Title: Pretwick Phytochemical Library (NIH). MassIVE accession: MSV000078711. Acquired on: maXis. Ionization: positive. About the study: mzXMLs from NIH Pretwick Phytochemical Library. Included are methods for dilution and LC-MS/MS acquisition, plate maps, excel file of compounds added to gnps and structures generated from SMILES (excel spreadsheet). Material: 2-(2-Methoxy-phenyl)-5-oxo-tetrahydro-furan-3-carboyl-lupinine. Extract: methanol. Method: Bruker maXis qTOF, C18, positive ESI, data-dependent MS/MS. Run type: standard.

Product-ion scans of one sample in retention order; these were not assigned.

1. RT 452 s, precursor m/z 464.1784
strong (>30%): 127.9617 147.0406 149.0955 168.8228 190.1216 191.1063 194.1640 195.0636 250.1412 353.2360

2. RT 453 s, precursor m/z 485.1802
strong (>30%): 313.0130 371.1621 411.2744 439.3204 471.1425 471.2030 481.8341 483.2637 483.3293 483.3775

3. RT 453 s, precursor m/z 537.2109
strong (>30%): 125.0937 139.0739 155.0678 156.0706 167.0687 252.8460 337.1075 406.1799 507.3170 535.3279

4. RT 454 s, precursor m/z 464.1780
strong (>30%): 137.0625 178.1249 190.1187 191.1084 208.1341 250.1492 297.0521 307.2125 381.2639 437.1533

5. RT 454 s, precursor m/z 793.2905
strong (>30%): 141.9495 145.9660 158.9632 226.9540 263.1198 265.9684 322.1689 323.7440 371.1661 573.3886

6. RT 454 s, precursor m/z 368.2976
strong (>30%): 107.0858 174.9727 190.0645 193.0726 235.1288 274.2239 293.2431 324.2532 324.3391 337.1404

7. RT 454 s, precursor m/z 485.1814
strong (>30%): 130.0525 133.9718 137.0602 155.0826 201.1419 217.1655 222.9878 239.0852 327.1262 331.1485

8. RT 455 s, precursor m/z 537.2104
strong (>30%): 165.0538 167.0660 191.1071 213.0751 236.1297 237.1237 254.1407 278.1390 383.2054 535.3296

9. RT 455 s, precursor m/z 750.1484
strong (>30%): 709.3779 710.3795 711.3793
medium (5-30%): 269.0934 332.1546 653.3177 693.3445 694.3567 695.3495 712.3823

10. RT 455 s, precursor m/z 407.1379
strong (>30%): 183.0285 295.1487
medium (5-30%): 121.1014 156.9794 159.0334 164.1055 190.9682 296.1570 354.3435 372.4279

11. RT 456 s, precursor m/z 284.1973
strong (>30%): 102.0930 111.0892 117.9638 130.1228 172.1723 202.8559 224.1185 224.1542 228.2345 275.6924

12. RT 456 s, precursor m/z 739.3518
strong (>30%): 381.2975 382.2974
medium (5-30%): 131.1624 206.1175 226.9489 363.3010 382.2476 383.3063 737.4159 737.5011

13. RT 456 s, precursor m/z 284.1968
strong (>30%): 95.0829 102.0938 149.1327 149.9554 153.1208 172.1724 175.0304 186.1799 228.2308 252.1341

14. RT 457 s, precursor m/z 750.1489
strong (>30%): 709.3746 710.3767 711.3755
medium (5-30%): 653.3114 693.3426 694.3419 695.3495 696.3596 712.3770 713.3805

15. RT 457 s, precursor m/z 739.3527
strong (>30%): 381.2939
medium (5-30%): 158.9655 195.0659 240.0861 264.9304 311.3138 382.2971 488.2367 600.3448 737.4969

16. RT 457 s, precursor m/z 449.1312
strong (>30%): 167.0968 175.9638 184.8798 217.0802 232.1331 260.1256 317.2057 337.2240 447.1884 447.2220

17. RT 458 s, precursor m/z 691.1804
strong (>30%): 106.0624 218.1869 219.1699 385.2372 389.2438 435.2818 447.2974 625.4003 669.2147 689.5153

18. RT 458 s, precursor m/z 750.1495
strong (>30%): 709.3793 710.3792 711.3729
medium (5-30%): 693.3488 694.3542 695.3427 696.3463 712.3763 713.3762
weak (<5%): 505.2187

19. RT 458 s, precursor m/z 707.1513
strong (>30%): 705.5063
medium (5-30%): 121.0596 136.0320 175.1093 191.0697 237.0978 252.8708 265.1408 564.1129 572.3918

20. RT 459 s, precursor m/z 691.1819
strong (>30%): 158.9630 159.1236 184.2378 197.9843 207.1501 349.1799 352.7976 420.4335 459.2169 684.3963

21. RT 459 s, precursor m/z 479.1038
strong (>30%): 105.0666 162.9397 166.0898 206.1173 291.1063 340.8006 346.7787 364.3941 440.2668 470.0361

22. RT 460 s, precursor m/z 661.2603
strong (>30%): 250.2416 259.0963 269.8741 295.1168 303.2236 338.2628 353.2539 436.1796 439.2095 488.2999

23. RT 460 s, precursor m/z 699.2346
strong (>30%): 226.9490 259.1122 311.2921 339.2812 344.1486 397.2362 399.2698 631.4828 642.3723 697.3958

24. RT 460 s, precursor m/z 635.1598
strong (>30%): 187.0730 189.0907 205.0876 226.9448 233.0748 251.0903 307.1509 575.3497 576.3738 631.4344

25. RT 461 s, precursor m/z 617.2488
strong (>30%): 134.0939 135.1099 135.9278 153.0495 211.0921 278.1367 295.1308 314.0451 519.8692 615.4498

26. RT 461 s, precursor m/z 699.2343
strong (>30%): 227.9696 231.0874 311.2948 320.8570 334.1577 398.8925 443.3000 487.3119 621.4459 663.0520

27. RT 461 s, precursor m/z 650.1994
strong (>30%): 137.0583 272.1582 284.1481 344.1771 396.2745 397.2701 456.2973 568.4263 590.4070 647.4457

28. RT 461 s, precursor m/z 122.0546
strong (>30%): 107.0768
medium (5-30%): 106.0640

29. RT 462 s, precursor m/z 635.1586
strong (>30%): 159.0799 187.0745 205.0858 211.0981 223.0980 233.0822 251.0905 252.0982 269.1056 575.3440

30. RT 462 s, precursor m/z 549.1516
strong (>30%): 118.0157 179.0685 185.0796 197.0759 207.0664 225.0762 433.2503 437.2108 438.2148 489.3156

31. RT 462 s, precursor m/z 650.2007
strong (>30%): 153.0544 154.0885 284.1500 396.2737 478.2816 530.3834 590.4059 591.4066 647.4478 648.4514

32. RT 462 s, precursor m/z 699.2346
strong (>30%): 157.1042 158.9606 208.1254 209.0855 214.1230 226.9480 311.2937 337.1147 438.3899 697.4452

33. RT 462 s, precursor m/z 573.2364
strong (>30%): 113.0825 161.1108 175.2202 219.1141 233.1067 349.1912 463.2196 479.7865 516.3174 555.2808

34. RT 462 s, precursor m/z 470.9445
strong (>30%): 116.0512 172.1162
medium (5-30%): 161.0527 172.7944 226.0803 235.0891 277.0655 286.0554 342.1654 441.3076

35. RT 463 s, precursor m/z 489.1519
strong (>30%): 97.0728 129.9839 141.1184 184.8815 377.1985 378.1999 461.3907 486.3812 487.2403 487.3526

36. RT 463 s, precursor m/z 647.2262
strong (>30%): 121.0143 129.1552 138.0171 175.9613 391.3206 396.2694 462.2889 535.3296 568.4128 590.3962

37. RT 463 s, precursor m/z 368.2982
strong (>30%): 137.1324 145.9948 171.8147 179.0691 192.2162 227.1169 231.0147 341.1684 349.3671 366.1631

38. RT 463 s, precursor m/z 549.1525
strong (>30%): 133.0654 161.0599 179.0698 189.0551 207.0681 225.0741 377.1935 433.2467 437.2102 489.3206

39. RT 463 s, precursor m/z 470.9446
strong (>30%): 116.0524 172.1150
medium (5-30%): 106.0727 114.9802 130.0668 157.9958 167.1920 174.1139 268.0270 286.0469

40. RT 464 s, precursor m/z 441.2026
strong (>30%): 129.0737 134.9941 153.0542 163.1125 171.1187 174.1310 318.9308 357.1473 384.2070 437.3191

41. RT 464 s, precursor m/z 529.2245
strong (>30%): 151.0818 152.0268 161.0593 162.0600 163.1532 179.0686 189.0567 207.0633 218.0283 225.0731

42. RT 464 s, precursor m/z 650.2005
strong (>30%): 647.4472 648.4496
medium (5-30%): 134.0385 213.0175 216.1136 234.1501 396.2729 474.1788 546.7216 591.4107

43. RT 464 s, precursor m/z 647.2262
strong (>30%): 121.0123 135.0866 137.0064 195.1023 234.1407 318.2665 535.3224 537.3469 558.7985 590.3970

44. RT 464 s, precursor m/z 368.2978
strong (>30%): 95.0479 95.0848 98.1088 164.8788 184.8921 241.0307 268.2645 324.3204 325.3248 326.1581

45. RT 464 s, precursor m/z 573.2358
strong (>30%): 174.0076 216.1370 225.0727 233.1763 243.8352 380.0713 431.3587 461.3000 516.3622 571.3834

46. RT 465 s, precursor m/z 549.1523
strong (>30%): 133.0646 161.0605 179.0702 189.0552 207.0659 225.0757 377.1918 489.3173
medium (5-30%): 437.2126 490.3206

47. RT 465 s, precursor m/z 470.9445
strong (>30%): 116.0534 172.1152
medium (5-30%): 117.0565 124.0297 128.1445 173.1192 174.1128 210.0669 286.0342 287.0234

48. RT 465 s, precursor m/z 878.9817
strong (>30%): 172.1155 471.1046 473.1020
medium (5-30%): 116.0532 173.1189 286.0355 472.1072 474.1013
weak (<5%): 128.1427 475.1008

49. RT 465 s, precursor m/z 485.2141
strong (>30%): 125.0625 129.9934 164.8942 236.9112 248.9965 292.2043 403.3207 449.2026 483.2496 483.3827

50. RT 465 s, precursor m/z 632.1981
strong (>30%): 182.0803 233.0835 244.1349 251.0927 572.3881 573.4009 575.3569 629.4991 630.3646 630.4016

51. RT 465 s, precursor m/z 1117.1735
strong (>30%): 172.1150 471.1048 473.1039
medium (5-30%): 116.0530 237.1196 268.0227 286.0347 472.1041 474.1028 475.0912

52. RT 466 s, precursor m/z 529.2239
strong (>30%): 133.0661 151.1080 161.0642 163.0760 165.0518 167.0730 180.0667 183.0665 207.0674 225.0727

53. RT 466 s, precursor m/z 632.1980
strong (>30%): 205.0858 216.1303 233.0838 251.0897 262.1451 272.1267 293.1754 308.1487 520.2824 572.3961

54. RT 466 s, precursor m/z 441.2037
strong (>30%): 135.0059 147.0598 149.1306 163.1154 267.9456 311.2932 372.1671 376.1748 439.2783 439.5036

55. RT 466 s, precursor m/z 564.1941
strong (>30%): 156.0651 213.1341 240.1213 258.1317 370.2570 392.2369 394.2556 482.3770 504.3631 561.3884

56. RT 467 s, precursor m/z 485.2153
strong (>30%): 129.9822 158.9658 229.1131 276.8240 288.1702 302.9989 320.6897 445.3266 482.2881 483.3235

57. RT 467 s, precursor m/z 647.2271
strong (>30%): 137.0077 195.9038 218.9201 227.7985 284.1570 305.9647 535.3154 536.3073 537.3292 644.4109

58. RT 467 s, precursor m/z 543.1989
strong (>30%): 119.0493 147.0453 156.0707 158.0812 218.1199 226.1044 233.0431 371.2598 434.2545 541.3378

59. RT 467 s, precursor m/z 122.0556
strong (>30%): 106.0661 107.0741 108.0747 120.0850

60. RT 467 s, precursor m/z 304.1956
strong (>30%): 212.2374 223.0503 245.1146 247.1379 287.1507
medium (5-30%): 262.2618

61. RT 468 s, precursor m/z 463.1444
strong (>30%): 149.0968 157.0533 184.9957 351.1770 419.7457 450.0524
medium (5-30%): 183.0680 193.1035 215.1937 461.2082

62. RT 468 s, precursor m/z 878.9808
strong (>30%): 172.1153 471.1058 473.1008
medium (5-30%): 116.0525 128.1471 286.0356 288.0314 472.1088 474.1066 475.0982

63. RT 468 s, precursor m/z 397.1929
strong (>30%): 167.0048 184.9822 226.9440 233.0253 235.0897 243.9356 281.1394 302.2620 311.3149 329.1568

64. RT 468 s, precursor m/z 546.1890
strong (>30%): 183.0616 207.0677 225.0772 377.1926 435.2575 437.2190 489.3177 543.3893 543.4223 544.3696

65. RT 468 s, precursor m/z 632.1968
strong (>30%): 211.0968 216.1363 234.1459 251.0963 262.1431 293.1777 307.1711 460.2769 572.3915 630.4137

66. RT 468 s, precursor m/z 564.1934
strong (>30%): 185.1392 194.1171 240.1200 258.1306 341.6806 370.2625 459.2983 482.3874 504.3653 561.3712

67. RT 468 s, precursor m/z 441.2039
strong (>30%): 109.0668 110.0686 140.0380 153.0549 181.0497 311.3006
medium (5-30%): 109.9075 133.0822 168.0249 371.1682

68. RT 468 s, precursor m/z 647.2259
strong (>30%): 154.0858 208.1260 297.1352 344.1756 372.0988 410.8915 423.1901 479.2693 535.3239 568.4351

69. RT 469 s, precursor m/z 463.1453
strong (>30%): 157.0477 351.1796
medium (5-30%): 101.0606 113.0571 193.8151 320.2025 352.1736 353.1892 407.2466 460.3361

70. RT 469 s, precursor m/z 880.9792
strong (>30%): 172.1162 471.1061 472.1080 473.1018
medium (5-30%): 116.0533 173.1195 286.0350 288.0322 474.1092 475.0959

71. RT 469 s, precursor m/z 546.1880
strong (>30%): 165.0555 183.0666 377.1950 434.2479 437.2198 489.3128 543.4246 544.3631 544.3976 544.4127

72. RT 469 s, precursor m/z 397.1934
strong (>30%): 157.1771 195.0056 210.0918 243.0693 250.8286 331.2112 344.9185 366.1569 367.2087 381.3312

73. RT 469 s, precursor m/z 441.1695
strong (>30%): 109.0060 109.0653 113.0215 113.0575 135.0424 137.0571 142.0567 153.0545 181.0492 328.1179

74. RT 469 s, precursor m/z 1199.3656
strong (>30%): 217.8795 219.1753 226.9519 373.1479 374.3098 378.9005 503.2966 564.2551 618.8708 1077.5327

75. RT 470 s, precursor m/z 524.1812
strong (>30%): 128.9545 141.0504 173.1117 190.1228 220.0589 262.0918 298.3511 339.1471 369.2635 465.3080

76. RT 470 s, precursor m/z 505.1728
strong (>30%): 158.0391 184.8930 185.8794 279.0849 331.2220 391.2052 393.2263 468.2923 502.3639 503.3364

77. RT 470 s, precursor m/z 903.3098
strong (>30%): 463.3045 464.3067
medium (5-30%): 107.0450 133.9815 158.9621 306.1884 421.0845 463.3910 465.3242 466.3120

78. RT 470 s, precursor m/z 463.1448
strong (>30%): 141.0527 182.0427 182.9595 340.0624 351.1758 353.1887 405.2921 407.2391 409.2576 461.3901

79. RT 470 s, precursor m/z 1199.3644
strong (>30%): 107.9689 143.8932 145.1829 158.9618 219.1780 369.7858 369.8930 537.3985 835.4083 899.6180

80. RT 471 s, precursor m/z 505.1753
strong (>30%): 217.0918 279.0887 285.1201 347.2272 391.2087 393.2234 395.2156 437.2483 503.3416 503.3879

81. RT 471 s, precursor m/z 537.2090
strong (>30%): 129.9861 142.0489 203.1138 232.0653 288.1290 336.8001 406.1875 421.6504 463.2816 467.3043

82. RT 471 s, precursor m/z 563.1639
strong (>30%): 137.0623 151.0739 179.0677 198.0847 215.0907 451.2245 503.3283 560.8940 561.3915 561.4598

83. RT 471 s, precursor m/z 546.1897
strong (>30%): 109.0636 137.0605 147.0477 433.2539 434.2502 437.2140 489.3212 543.4208 544.3641 544.4297

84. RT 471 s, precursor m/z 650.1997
strong (>30%): 147.1150 284.1445 326.1576 536.3344 537.3247 589.3707 591.4028 613.8624 647.4429 648.4478

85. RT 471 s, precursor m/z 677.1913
strong (>30%): 187.0754 292.9258 338.0980 453.1732 565.2991 589.4305 617.4036 619.4175 674.4559 675.4667

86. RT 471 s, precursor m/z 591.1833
strong (>30%): 111.0492 184.8881 193.1027 449.2782 479.2570 529.3410 588.4042 588.5475 589.3799 589.4362

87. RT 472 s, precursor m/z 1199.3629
strong (>30%): 108.9489 171.9234 219.1765 226.9511 296.9990 563.2246 686.4236
medium (5-30%): 107.9685 133.9043 151.8495

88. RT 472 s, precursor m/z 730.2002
strong (>30%): 227.1405 254.1515 306.1647 346.1628 670.4252 728.4913
medium (5-30%): 260.1549 282.1480 318.1617 671.4230

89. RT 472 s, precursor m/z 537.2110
strong (>30%): 123.9559 184.8913 196.8592 237.1429 252.1330 290.0940 329.3419 332.8184 387.2503 535.2668

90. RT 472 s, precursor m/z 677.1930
strong (>30%): 233.1510 242.9213 355.1851 505.2716 565.2818 617.4011 618.4015 640.4540 674.4584 675.4567

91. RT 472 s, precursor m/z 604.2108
strong (>30%): 124.0778 158.9648 259.0534 392.2285 474.3604 488.9164 492.2816 493.2961 503.3333 601.4092

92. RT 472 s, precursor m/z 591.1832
strong (>30%): 129.0957 226.2437 252.8811 310.3089 317.9918 385.1539 420.3174 478.2762 479.2577 589.4190

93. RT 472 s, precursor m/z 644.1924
strong (>30%): 137.0084 228.1356 256.1325 274.1428 320.1497 391.2945 534.2846 584.3858 586.3985 642.4127

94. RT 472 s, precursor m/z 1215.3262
strong (>30%): 128.0689 226.9422 234.7309 362.9402 388.8538 519.8164 549.3377 550.3411 644.4061 647.4860

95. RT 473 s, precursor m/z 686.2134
strong (>30%): 136.9057 137.0618 158.9573 200.9545 241.1243 285.8452 517.2784 527.8837 629.4111 684.4308

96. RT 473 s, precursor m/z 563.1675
strong (>30%): 197.0786 199.0983 237.1432 301.2086 310.3194 321.1797 451.2246 560.3870 560.8917 561.3940

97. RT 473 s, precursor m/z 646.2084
strong (>30%): 234.1450 474.2787 534.3060 586.4036 642.9246 644.4075
medium (5-30%): 207.1355 223.0946 228.1343 256.1314

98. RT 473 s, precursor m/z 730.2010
strong (>30%): 300.1564 728.4977
medium (5-30%): 163.1144 328.1577 346.1618 670.4235 671.4440 672.4495 727.5054 727.9988

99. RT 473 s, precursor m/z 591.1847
strong (>30%): 145.0915 253.0701 367.1322 405.2443 478.2836 479.2614 480.2617 588.4294 589.4248
medium (5-30%): 326.2292

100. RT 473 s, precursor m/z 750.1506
strong (>30%): 709.3757 710.3741 711.3732
medium (5-30%): 251.0922 665.4406 693.3476 694.3480 695.3494 712.3788 713.3708

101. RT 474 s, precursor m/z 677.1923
strong (>30%): 164.1151 279.0827 371.1372 505.2741 506.2741 565.3004 617.4014 618.4011 642.4202 642.8929

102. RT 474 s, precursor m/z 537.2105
strong (>30%): 135.1239 170.1797 173.9600 181.1229 193.0777 197.0770 363.7855 373.2337 534.4117 535.3865

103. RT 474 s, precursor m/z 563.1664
strong (>30%): 151.0749 179.0692 197.0808 448.2652 560.3881 561.3916
medium (5-30%): 180.0736 181.1230 451.2306 503.3297

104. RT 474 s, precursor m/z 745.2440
strong (>30%): 295.1653 663.4874 664.4236 685.4688 686.4755 693.3311 709.3702
medium (5-30%): 234.1371 278.1364 743.5258

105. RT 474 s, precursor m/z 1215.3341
strong (>30%): 207.9410 280.1507 391.3232 480.1991 613.3582 620.6997 646.4109 647.2072 647.3982 677.4287

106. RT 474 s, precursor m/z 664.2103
strong (>30%): 177.0845 261.2143 287.1799 311.2941 598.9183 601.3610 602.3984 661.4703 662.3879 662.4846

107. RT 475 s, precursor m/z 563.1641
strong (>30%): 151.0757 179.0706 197.0818 560.3890 561.3914
medium (5-30%): 133.0632 198.0842 391.2049 448.2667 503.3341

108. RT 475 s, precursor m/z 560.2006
strong (>30%): 151.0751 179.0709 197.0804 236.1282 391.2068 448.2657 451.2313 503.3303
medium (5-30%): 449.2711 558.3730

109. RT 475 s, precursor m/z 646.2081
strong (>30%): 228.1381 234.1472 262.1442 472.2683 584.3888 642.4195 642.9241 643.4211 644.4085
medium (5-30%): 280.1539

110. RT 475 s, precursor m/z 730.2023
strong (>30%): 728.4954
medium (5-30%): 254.1547 272.1623 282.1490 304.1563 306.1691 670.4228 671.4397 727.9956 728.0167

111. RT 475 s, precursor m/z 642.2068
strong (>30%): 228.1366 234.1461 246.1470 274.1469 320.1455 472.2563 477.3169 534.3010 584.3890 586.4023

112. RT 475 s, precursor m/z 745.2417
strong (>30%): 663.4882 664.4761 685.4779 686.4774 709.3777
medium (5-30%): 233.0902 277.1541 279.1307 439.2426 693.3500

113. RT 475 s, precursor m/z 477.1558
strong (>30%): 116.0563 135.0035 135.1191 172.1177 173.1163 174.1064 343.1526 365.1967 366.2131 474.8338

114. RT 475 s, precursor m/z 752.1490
strong (>30%): 693.3444 694.3525 709.3787 710.3842 711.3800
medium (5-30%): 217.1065 369.2065 695.3466 712.3739 713.3804

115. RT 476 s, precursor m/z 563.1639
strong (>30%): 133.0660 151.0763 179.0703 197.0810 236.1284 448.2659 451.2320 560.3909 561.3967
medium (5-30%): 503.3312

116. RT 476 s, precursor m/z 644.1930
strong (>30%): 223.0976 234.1485 280.1548 477.3157 584.3884 586.3978 642.4243
medium (5-30%): 216.0997 274.1450 472.2628

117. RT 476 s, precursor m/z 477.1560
strong (>30%): 153.0556 365.1926
medium (5-30%): 154.0578 171.0663 253.0681 365.0898 366.1980 367.2351 417.2966 418.3117

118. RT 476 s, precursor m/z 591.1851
strong (>30%): 461.2471 479.2617
medium (5-30%): 133.0932 139.0736 177.0824 480.2584 481.2761 494.7141 509.0798 588.3886
